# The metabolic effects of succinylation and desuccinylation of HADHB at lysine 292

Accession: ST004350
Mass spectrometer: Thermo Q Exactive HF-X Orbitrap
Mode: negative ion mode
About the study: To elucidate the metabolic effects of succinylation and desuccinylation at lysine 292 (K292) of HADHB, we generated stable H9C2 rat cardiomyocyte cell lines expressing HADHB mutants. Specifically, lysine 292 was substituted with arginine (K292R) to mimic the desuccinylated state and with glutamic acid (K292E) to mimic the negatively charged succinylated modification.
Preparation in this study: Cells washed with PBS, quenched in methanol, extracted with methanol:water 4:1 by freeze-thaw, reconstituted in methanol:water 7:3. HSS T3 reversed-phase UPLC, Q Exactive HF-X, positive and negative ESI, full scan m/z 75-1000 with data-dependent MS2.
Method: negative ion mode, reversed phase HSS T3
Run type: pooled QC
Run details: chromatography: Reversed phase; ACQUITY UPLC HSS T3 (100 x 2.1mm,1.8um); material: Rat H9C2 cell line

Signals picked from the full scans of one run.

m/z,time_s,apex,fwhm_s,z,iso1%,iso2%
344.7303,45,1.0e7,5,-,-,-
576.5634,45,9.9e6,5,-,-,-
382.7184,45,9.4e6,5,-,-,-
564.5818,45,8.7e6,5,-,-,-
226.8152,45,8.6e6,5,-,-,-
460.6456,45,7.6e6,4,-,-,-
574.5660,45,7.6e6,4,-,-,-
224.8188,45,7.6e6,4,-,-,-
402.6900,45,7.6e6,5,-,-,-
340.7355,45,6.9e6,4,-,-,-
440.6808,45,6.9e6,5,-,-,-
168.8567,45,6.8e6,4,-,-,-
400.6927,45,6.7e6,4,-,-,-
288.7686,45,6.6e6,4,-,-,-
295.0483,46,4.5e7,4,1,9,37
560.5923,46,2.1e7,5,-,-,-
384.7165,46,2.1e7,5,-,-,-
442.6746,46,2.0e7,5,-,-,-
386.7162,46,2.0e7,6,-,-,-
562.5858,46,1.9e7,5,-,-,-
504.6278,46,1.2e7,5,-,-,-
578.5608,46,7.9e6,5,-,-,-
458.6517,46,6.8e6,5,-,-,-
506.6721,46,6.5e6,7,-,-,-
796.4151,46,6.4e6,4,-,-,-
215.0322,46,1.6e8,4,1,6,31
146.0447,46,5.7e7,4,-,-,-
330.7998,46,2.1e7,13,-,-,-
388.7583,46,2.1e7,6,-,-,-
418.1096,46,1.8e7,4,-,-,-
328.8031,46,1.7e7,13,-,-,-
390.7563,46,1.4e7,6,-,-,-
332.7980,46,1.0e7,13,-,-,-
204.0034,46,9.8e6,7,-,-,-
350.7810,46,9.0e6,5,-,-,-
504.6765,46,6.9e6,5,-,-,-
195.0441,47,3.7e7,3,-,-,-
306.0772,47,2.7e7,3,1,12,-
302.0656,47,1.1e7,4,-,-,-
191.0189,47,9.8e6,3,-,-,-
279.0389,47,9.7e6,4,-,-,-
133.0129,47,9.4e6,3,-,-,-
128.0345,48,9.9e7,4,1,7,-
185.9926,48,2.3e7,3,-,-,-
87.0078,48,1.5e7,4,-,-,-
134.0464,48,1.5e7,4,1,8,-
328.0589,48,6.6e6,4,-,-,-
78.9580,49,3.1e7,4,-,-,-
290.8474,49,2.6e7,15,-,-,-
232.8898,49,2.3e7,11,-,-,-
116.0703,49,1.6e7,5,-,-,-
176.9272,49,9.5e6,11,-,-,-
236.9306,49,9.2e6,11,-,-,-
236.8833,49,6.7e6,11,-,-,-
116.9715,49,1.5e8,11,1,3,32
292.8451,49,2.9e7,11,-,-,-
294.8416,49,1.6e7,11,-,-,-
316.8895,49,1.4e7,5,-,-,-
314.8917,49,1.4e7,6,-,-,-
174.9304,49,1.3e7,11,-,-,-
256.9342,49,1.2e7,5,-,-,-
130.0861,49,1.2e7,5,-,-,-
198.9745,49,9.1e6,6,-,-,-
171.0269,49,8.8e6,4,-,-,-
258.9309,49,7.8e6,4,-,-,-
352.8045,49,7.2e6,14,-,-,-
374.8513,49,7.2e6,5,-,-,-
372.8500,49,6.5e6,5,-,-,-
146.9823,50,3.9e7,6,1,5,35
234.8866,50,2.0e7,11,-,-,-
350.8052,50,1.2e7,14,-,-,-
348.8060,50,1.1e7,14,-,-,-
89.0234,51,2.9e8,7,1,4,1
528.6558,52,7.3e6,13,-,-,-
125.0000,52,7.1e6,8,-,-,-
410.7386,52,1.3e7,14,-,-,-
94.9896,52,9.6e6,12,-,-,-
526.6606,52,7.4e6,13,-,-,-
141.0159,57,1.4e8,2,1,5,-
178.9721,57,1.5e7,11,-,-,-
223.0188,57,1.4e7,2,-,-,-
114.0551,57,1.3e7,3,-,-,-
119.0337,57,1.2e7,11,-,-,-
198.9746,57,1.1e7,3,-,-,-
179.0553,57,1.1e7,3,-,-,-
280.9779,57,9.1e6,2,-,-,-
239.0759,57,7.7e6,3,-,-,-
338.9370,57,7.4e6,2,-,-,-
176.0087,57,6.8e6,3,-,-,-
101.0232,57,6.5e6,4,-,-,-
237.0912,58,1.5e8,3,1,9,3
124.0060,58,5.8e7,4,-,-,-
295.0490,58,3.3e7,5,1,9,42
118.0499,58,3.2e7,6,-,-,-
145.0607,58,3.0e7,4,1,5,-
88.0393,58,2.0e7,4,-,-,-
139.9838,58,1.6e7,3,-,-,-
104.0341,58,7.3e6,6,-,-,-
215.0322,58,2.4e8,5,1,6,31
146.0447,58,1.3e8,4,1,5,-
160.8412,58,5.9e7,4,-,-,-
162.8381,58,5.9e7,3,-,-,-
132.0293,58,2.0e7,4,-,-,-
164.8349,58,1.9e7,4,-,-,-
181.9652,58,8.9e6,6,-,-,-
277.0330,58,8.8e6,4,-,-,-
357.0488,58,7.5e6,4,-,-,-
102.0550,58,7.2e6,4,-,-,-
78.9580,59,1.2e8,5,-,-,-
197.8076,59,1.4e7,11,-,-,-
418.1097,59,1.4e7,7,1,21,43
195.8100,59,1.2e7,11,-,-,-
195.0511,59,1.1e7,4,-,-,-
328.8033,59,9.9e6,8,-,-,-
334.8411,59,7.9e6,10,-,-,-
332.7983,59,6.5e6,8,-,-,-
154.9273,60,1.1e8,10,-,-,-
132.9453,60,8.2e7,11,-,-,-
156.9244,60,3.7e7,10,-,-,-
134.9423,60,2.9e7,11,-,-,-
212.8855,60,2.8e7,9,-,-,-
270.8449,60,1.9e7,8,-,-,-
272.8417,60,1.8e7,8,-,-,-
274.8877,60,1.7e7,11,-,-,-
330.7998,60,1.3e7,8,-,-,-
332.8440,60,1.3e7,10,-,-,-
110.9842,63,1.2e7,13,-,-,-
199.8043,64,6.7e6,10,-,-,-
229.0482,65,1.2e7,5,1,11,35
281.0537,66,6.4e6,5,-,-,-
216.9277,67,5.4e7,5,-,-,-
133.0128,67,4.7e7,5,-,-,-
336.8867,67,2.1e7,4,-,-,-
456.8437,67,1.0e7,4,-,-,-
394.8435,67,8.4e6,4,-,-,-
198.9172,67,7.6e6,5,-,-,-
259.0222,67,6.5e6,5,-,-,-
96.9685,68,1.6e9,6,1,0,1
78.9580,68,2.6e8,4,-,-,-
194.9451,68,8.7e7,5,-,-,-
176.9348,68,2.7e7,4,-,-,-
314.9045,68,1.5e7,4,-,-,-
249.0392,68,1.0e7,4,-,-,-
434.8637,68,8.9e6,4,-,-,-
302.5329,68,3.7e7,3,-,-,-
305.0681,68,2.9e7,4,2,19,-
134.8935,68,9.1e6,6,-,-,-
184.9852,68,8.8e6,4,-,-,-
402.0104,68,8.1e6,5,-,-,-
195.0444,69,3.9e8,4,1,8,2
306.0758,69,3.4e8,4,1,12,5
96.9589,69,3.0e8,4,-,-,-
426.0212,69,1.5e8,4,1,13,3
191.0184,69,1.1e8,4,1,6,-
346.0544,69,8.4e7,4,1,12,-
112.9363,69,7.1e7,4,-,-,-
402.9938,69,5.6e7,4,1,8,-
151.0616,69,5.5e7,4,1,4,5
611.1445,69,5.4e7,4,1,25,15
199.0364,69,5.2e7,4,-,-,-
606.0756,69,3.6e7,4,1,21,-
87.0078,69,3.3e7,4,-,-,-
540.0511,69,3.0e7,4,1,17,-
148.0431,69,2.3e7,4,-,-,-
662.1013,69,2.2e7,4,1,18,-
404.0507,69,1.9e7,4,-,-,-
170.0230,69,1.9e7,4,-,-,-
194.0380,69,1.6e7,4,-,-,-
565.0450,69,1.5e7,4,-,-,-
125.0000,69,1.2e7,4,-,-,-
98.9549,69,1.2e7,4,-,-,-
187.0003,69,1.2e7,4,-,-,-
145.0130,69,1.2e7,4,-,-,-
442.0154,69,1.1e7,4,-,-,-
272.0889,69,1.1e7,4,-,-,-
760.0811,69,1.1e7,3,-,-,-
114.0264,69,1.0e7,3,-,-,-
278.0435,69,9.9e6,4,-,-,-
113.0200,69,9.0e6,3,-,-,-
323.0274,69,8.6e6,4,-,-,-
89.0234,70,6.8e8,6,1,3,1
128.0345,70,4.5e8,5,1,5,-
180.0658,70,1.2e8,4,1,10,-
279.0387,70,1.1e8,4,1,9,34
134.0464,70,9.0e7,4,1,5,-
243.0622,70,2.1e7,7,1,15,-
226.0127,70,1.6e7,4,-,-,-
341.0406,70,1.3e7,3,-,-,-
151.0249,70,1.2e7,4,-,-,-
505.9888,70,1.2e7,12,-,-,-
111.0186,70,1.0e7,5,-,-,-
328.0592,70,1.0e7,4,-,-,-
216.0433,70,9.9e6,3,-,-,-
444.0324,70,9.9e6,3,-,-,-
164.0112,70,7.5e6,6,-,-,-
189.0331,70,7.3e6,4,-,-,-
135.0298,70,7.2e6,181,-,-,-
168.0459,70,1.9e8,5,1,10,-
266.0222,70,2.6e7,6,1,12,-
204.0222,70,1.8e7,5,-,-,-
226.0047,72,1.1e7,4,-,-,-
130.0861,73,4.9e8,8,1,7,-
137.1300,73,3.1e8,5,1,6,-
116.0704,73,1.5e7,35,-,-,-
267.0733,74,1.1e7,9,-,-,-
188.0451,74,8.4e6,5,-,-,-
88.0393,75,1.8e7,12,1,6,-
114.0551,75,1.6e7,119,1,9,-
96.9591,76,7.8e7,31,-,-,-
305.0679,77,6.7e6,5,-,-,-
180.0657,79,3.0e7,4,1,11,-
117.0184,80,2.0e7,14,1,5,-
282.0833,80,1.4e7,8,1,10,-
161.0448,80,6.8e6,30,-,-,-
103.0389,83,9.6e6,11,-,-,-
88.0393,84,1.6e7,28,-,-,-
87.0078,84,1.2e7,7,-,-,-
179.0552,84,7.8e6,300,-,-,-
178.9721,88,1.2e7,22,-,-,-
87.0078,88,1.1e7,7,-,-,-
112.0505,89,1.2e7,289,-,-,-
83.0241,89,6.7e6,12,-,-,-
326.1093,90,3.8e7,9,1,16,2
365.1352,90,9.1e6,8,1,20,-
116.9715,90,8.8e6,26,-,-,-
115.0389,91,1.3e8,12,1,5,1
302.0650,91,9.3e7,9,1,12,34
134.0464,91,5.1e7,9,1,6,-
364.0669,91,1.1e7,7,1,14,-
266.0896,91,7.5e6,9,-,-,-
101.0231,97,1.7e7,290,-,-,-
94.9240,99,7.7e6,4,-,-,-
87.0077,100,1.1e7,6,-,-,-
98.0237,101,7.7e6,46,-,-,-
284.0314,105,1.4e7,11,1,12,-
222.0295,106,2.0e7,12,1,10,34
351.1326,106,1.6e7,8,1,21,-
164.0709,106,4.8e8,10,1,10,1
246.0743,106,1.8e7,14,1,15,-
147.0443,106,1.2e7,10,1,9,-
262.0475,106,7.1e6,11,-,-,-
117.0545,112,1.7e7,10,-,-,-
87.0078,112,1.2e7,11,1,5,-
141.0159,118,4.9e7,171,-,-,-
88.0393,118,1.2e7,11,-,-,-
87.0078,118,1.2e7,12,-,-,-
239.0769,118,7.9e6,283,-,-,-
88.0393,121,1.3e7,7,1,5,-
218.1027,122,2.4e8,9,1,10,1
254.0800,123,1.5e7,8,1,10,31
316.0798,123,1.3e7,8,1,12,-
276.0604,123,1.0e7,9,1,13,31
338.0613,123,9.1e6,8,1,10,-
300.1068,123,8.5e6,8,1,13,-
514.2118,129,6.5e6,6,2,49,-
87.0078,131,1.1e7,5,-,-,-
179.0379,131,6.9e6,16,1,7,-
290.1166,134,1.2e7,7,1,14,-
208.1137,135,2.9e8,6,1,13,1
266.0716,135,1.6e7,7,1,11,33
328.0724,135,9.6e6,7,1,12,-
439.2148,135,8.8e6,4,1,27,-
244.0892,135,8.6e6,6,1,10,37
306.0925,135,7.1e6,6,1,12,-
207.1069,136,2.0e7,7,-,-,-
434.1841,136,1.2e7,5,1,25,-
412.2026,136,8.9e6,5,1,32,-
417.2345,136,7.5e6,4,1,24,-
203.0821,136,2.2e8,6,1,12,1
239.0591,136,6.3e6,7,1,13,35
261.0412,137,1.2e7,6,1,16,31
116.0495,137,7.8e6,6,-,-,-
285.0851,137,7.5e6,8,1,18,-
323.0404,137,7.3e6,6,-,-,-
78.9580,139,2.5e7,56,-,-,-
198.0318,141,1.9e8,5,1,10,33
117.0546,141,1.6e7,12,1,6,-
255.9908,141,8.6e6,5,1,9,65
83.0241,142,1.0e7,4,-,-,-
280.0348,142,8.9e6,6,1,17,35
492.6988,144,1.3e7,6,2,46,-
181.0502,144,1.1e7,10,1,11,-
87.0078,144,1.1e7,7,-,-,-
129.0593,146,6.3e6,7,-,-,-
449.1839,147,1.2e7,6,2,44,-
219.5623,149,1.1e7,7,2,22,-
440.1303,149,8.8e6,5,1,19,-
167.0193,151,1.6e7,6,-,-,-
129.0546,156,6.2e8,18,1,7,1
101.0597,156,6.7e6,8,-,-,-
211.0582,156,6.4e6,17,1,11,-
87.0078,156,1.1e7,11,-,-,-
88.0393,159,1.0e7,31,-,-,-
134.0464,161,4.3e7,6,1,5,-
332.0595,161,3.2e7,5,1,13,37
356.1018,161,2.5e7,5,1,14,5
296.0819,161,8.5e6,5,1,13,-
178.9721,163,8.1e6,71,-,-,-
87.0078,165,1.2e7,6,-,-,-
165.0179,167,8.2e6,12,1,9,-
89.0234,169,5.2e7,16,-,-,-
88.0393,169,9.6e6,14,-,-,-
83.0241,169,7.6e6,3,-,-,-
178.0503,178,1.3e7,7,-,-,-
87.0077,181,1.1e7,14,-,-,-
89.0234,182,5.0e7,5,-,-,-
87.0439,184,1.4e7,7,1,6,-
88.0393,186,8.6e6,11,-,-,-
143.0700,186,7.1e6,55,-,-,-
231.0691,190,3.4e7,9,1,11,4
89.0234,193,4.8e7,15,-,-,-
479.1947,195,6.5e6,6,1,24,7
192.0655,196,9.4e6,7,1,12,-
131.0704,199,3.4e7,10,-,-,-
87.0077,201,1.1e7,12,-,-,-
209.0450,201,8.6e6,8,1,11,-
186.1125,202,1.4e7,5,1,10,-
274.1112,206,4.9e7,5,1,13,4
196.1338,206,9.2e6,5,1,10,-
296.0929,206,6.9e6,5,1,17,-
121.0284,207,3.2e7,7,1,7,-
88.0393,209,8.2e6,24,1,5,-
307.1117,214,2.8e8,10,1,17,4
229.1338,214,6.4e7,10,1,15,1
351.1010,214,2.2e7,9,1,16,-
373.0825,214,1.3e7,11,-,-,-
171.0654,214,8.0e6,8,1,9,-
449.0771,214,7.1e6,10,1,23,6
273.1244,214,7.0e6,10,-,-,-
173.0811,215,1.2e7,7,1,9,-
89.0234,221,4.5e7,10,-,-,-
159.1014,222,1.5e7,5,1,8,-
151.0387,223,1.3e7,6,1,9,-
89.0234,229,4.7e7,5,-,-,-
137.0232,229,2.3e7,10,1,8,-
573.2713,231,8.1e6,6,1,29,9
88.0393,231,8.1e6,8,-,-,-
371.0598,234,7.7e6,10,1,20,5
87.0077,237,1.2e7,3,-,-,-
101.0597,239,1.2e7,6,1,6,-
353.0477,241,1.4e8,10,1,21,4
157.0859,242,1.4e7,24,1,9,-
87.0078,242,1.2e7,8,-,-,-
88.0393,244,8.1e6,31,-,-,-
235.0002,246,2.9e8,7,1,11,9
278.9888,246,1.9e8,7,1,13,9
150.0009,246,2.4e7,7,1,11,-
232.9841,246,2.1e7,7,-,-,-
174.9964,246,1.4e7,7,1,8,-
241.0716,248,5.5e7,4,1,15,-
255.2318,248,1.9e7,323,-,-,-
165.0397,248,2.0e8,5,-,-,-
225.0614,248,1.2e8,5,-,-,-
149.0086,248,2.2e7,5,-,-,-
166.0393,248,1.8e7,4,1,10,-
226.0612,248,1.6e7,4,-,-,-
167.0367,248,1.3e7,5,-,-,-
201.0168,248,8.0e6,5,-,-,-
227.0573,248,7.2e6,5,-,-,-
187.0963,249,1.3e8,4,1,10,-
331.1327,250,1.7e7,6,1,15,-
183.1021,250,1.2e7,6,-,-,-
209.0790,250,9.0e6,4,-,-,-
292.1081,251,1.2e7,4,1,17,-
208.0636,251,2.6e7,9,1,10,-
126.0599,252,2.3e9,6,1,8,-
89.0234,252,4.8e7,20,-,-,-
275.1103,252,3.8e7,6,1,14,-
454.1093,252,1.1e7,8,-,-,-
125.0533,253,9.8e7,6,-,-,-
184.0180,253,1.2e7,8,-,-,-
121.0284,253,2.4e8,6,1,8,-
270.0785,253,7.4e6,5,1,18,-
89.0234,256,4.7e7,12,-,-,-
87.0077,256,1.1e7,11,-,-,-
175.0963,256,6.6e6,5,-,-,-
173.1169,257,8.2e6,5,1,12,-
145.0860,257,6.7e6,7,1,8,-
155.0702,258,6.9e6,7,-,-,-
223.0276,260,3.5e7,5,-,-,-
241.0374,260,1.4e7,5,1,18,10
277.0157,260,7.0e6,5,-,-,-
87.0077,261,1.2e7,5,-,-,-
182.9879,263,4.8e7,22,1,4,-
119.0337,263,4.6e7,323,-,-,-
112.9846,264,2.9e7,26,-,-,-
214.1446,264,6.3e6,4,1,14,-
151.0386,265,6.6e6,6,1,10,-
329.1907,266,2.7e7,4,1,18,4
183.1021,266,1.1e7,6,1,11,-
356.1265,267,7.0e6,10,1,19,7
89.0234,268,4.5e7,17,-,-,-
221.0808,271,3.2e7,5,1,12,-
78.9580,274,1.3e7,24,-,-,-
150.0009,275,1.6e9,4,1,7,5
138.0187,275,6.2e7,5,1,7,-
232.0034,275,9.6e6,5,-,-,-
223.0275,275,5.2e7,4,-,-,-
241.0374,275,1.8e7,5,1,18,11
87.0077,275,1.1e7,16,-,-,-
